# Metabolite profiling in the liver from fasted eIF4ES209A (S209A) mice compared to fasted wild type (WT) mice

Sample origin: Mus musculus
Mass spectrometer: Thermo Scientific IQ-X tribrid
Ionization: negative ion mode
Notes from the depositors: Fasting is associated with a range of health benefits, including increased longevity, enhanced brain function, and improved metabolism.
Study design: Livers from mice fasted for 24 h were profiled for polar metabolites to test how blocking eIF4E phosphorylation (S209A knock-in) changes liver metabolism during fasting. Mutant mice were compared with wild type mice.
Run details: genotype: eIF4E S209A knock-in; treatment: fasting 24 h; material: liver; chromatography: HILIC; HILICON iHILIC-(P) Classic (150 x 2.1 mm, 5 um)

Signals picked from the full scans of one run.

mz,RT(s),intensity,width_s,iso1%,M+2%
501.131,565,1.6e5,9,19,-
725.108,565,1.4e5,8,25,7
268.050,566,2.0e5,9,9,4
168.981,568,7.1e5,9,3,4
402.995,568,4.2e5,9,10,3
89.024,569,2.8e5,137,-,-
259.022,571,2.2e5,9,6,-
78.959,572,3.1e5,6,-,-
196.895,574,1.3e5,19,-,-
505.988,576,8.8e5,9,12,3
527.958,576,2.7e5,9,25,17
309.087,576,2.4e5,9,9,4
263.475,576,2.1e5,9,23,-
426.022,579,1.5e5,13,11,3
146.046,580,7.7e5,8,5,1
190.036,580,3.7e5,8,7,-
128.035,580,3.2e5,280,6,-
742.067,583,1.3e6,11,26,6
309.506,583,3.1e5,11,4,-
620.020,583,1.5e5,11,20,-
184.986,585,3.1e5,9,3,1
88.988,587,4.8e5,11,2,-
259.022,587,3.6e5,9,7,1
325.520,588,5.7e5,9,6,-
652.046,588,5.4e5,9,20,5
121.041,588,3.3e5,112,6,-
138.971,588,2.2e5,9,2,5
351.057,590,1.6e6,8,13,3
387.035,593,1.4e5,9,11,-
96.960,594,4.7e6,6,0,5
194.927,594,3.2e6,6,-,-
196.923,594,2.9e5,6,-,-
96.960,598,5.0e6,6,0,5
709.112,599,2.6e5,9,26,17
611.144,601,4.5e6,9,25,11
305.069,601,2.7e6,8,25,-
173.009,601,2.3e5,11,7,-
306.067,601,1.8e5,9,27,-
290.088,601,1.7e5,6,13,-
129.019,601,1.5e5,11,7,-
166.975,605,2.5e5,9,4,-
96.970,609,4.5e5,44,-,-
191.019,615,5.4e6,14,7,1
535.084,615,1.1e6,11,40,-
111.009,615,8.4e5,11,5,1
356.387,615,2.4e5,11,37,-
442.017,620,2.0e5,9,12,3
604.069,623,1.6e5,9,19,5
175.025,626,2.5e5,8,6,-
205.035,629,1.6e6,8,7,1
89.024,645,2.5e5,11,-,-
165.019,646,2.7e5,166,-,-
96.970,648,3.6e5,152,-,-
166.054,654,1.4e5,211,-,-
131.082,667,1.6e5,14,6,-
94.981,672,1.4e5,276,-,-
89.024,677,2.6e5,16,4,-
101.024,677,1.3e5,156,-,-
89.024,680,2.4e5,8,4,-
145.098,721,1.1e6,10,6,-
89.024,721,2.3e5,8,-,-
91.022,732,4.8e5,139,-,-
89.024,740,2.5e5,16,-,-
89.024,749,2.4e5,6,-,-
91.022,751,4.7e5,11,-,-
166.054,751,1.3e5,46,-,-
238.892,763,3.0e6,9,0,2
118.942,763,4.6e5,11,2,-
260.874,763,1.6e5,14,-,-
116.929,770,3.0e5,6,-,-
116.928,774,3.9e5,8,-,-
121.041,776,1.5e5,24,-,-
116.928,778,3.5e5,8,-,-
121.041,782,1.5e5,16,-,-
89.024,789,2.4e5,9,-,-
91.022,793,5.0e5,46,-,-
89.024,795,2.5e5,35,-,-
93.001,796,2.0e5,224,-,-
121.041,801,1.5e5,25,-,-
91.022,811,4.6e5,16,-,-
116.959,812,5.5e5,5,-,-
100.986,812,4.7e5,11,-,-
224.165,814,2.9e5,25,15,-
72.970,815,5.3e5,10,-,-
116.959,819,3.7e6,21,1,8
160.949,819,1.2e6,8,2,7
95.986,819,1.9e5,21,-,-
236.861,820,9.0e5,15,3,21
198.905,820,7.2e5,16,2,14
154.915,820,6.0e5,16,1,14
292.828,820,1.6e5,15,-,-
220.887,822,1.4e6,16,2,14
276.854,822,4.6e5,15,2,20
358.799,822,2.2e5,15,4,27
182.931,823,7.3e5,18,2,7
260.880,823,4.7e5,15,3,13
342.825,823,2.6e5,13,4,22
398.792,823,1.4e5,13,4,33
138.941,825,1.1e6,16,1,7
100.986,825,9.5e5,23,1,1
204.913,825,6.6e5,15,3,7
72.970,825,5.6e5,11,-,-
244.906,825,1.8e5,15,3,8
326.852,825,1.5e5,15,4,14
122.968,827,2.8e5,16,-,-
144.975,827,1.8e5,21,-,-
166.957,827,1.5e5,16,-,-
178.934,827,1.4e5,15,-,-
100.986,828,9.5e5,7,1,1
72.970,830,5.4e5,8,-,-
224.165,838,3.1e5,120,13,-
89.024,854,2.1e5,8,-,-
94.980,856,1.4e5,221,-,-
93.001,862,1.9e5,8,-,-
121.041,865,1.3e5,8,-,-
121.041,879,1.3e5,14,-,-
93.001,884,2.1e5,218,-,-
96.970,884,1.4e5,250,-,-
121.041,884,1.4e5,9,-,-
121.041,900,1.3e5,33,-,-
89.024,920,2.0e5,8,-,-
116.928,923,2.9e5,240,-,-
91.022,936,5.0e5,110,-,-
91.022,963,5.0e5,25,5,-
89.024,966,2.0e5,13,-,-
91.022,974,4.7e5,8,-,-
91.022,986,4.5e5,6,-,-
91.022,993,4.3e5,6,-,-
91.022,1002,4.2e5,6,-,-
98.025,1012,2.8e5,215,-,-
91.022,1019,4.5e5,28,-,-
89.024,1038,1.7e5,8,-,-
91.022,1050,3.8e5,33,-,-
91.022,1058,3.3e5,6,-,-
76.988,1077,1.9e5,64,2,-
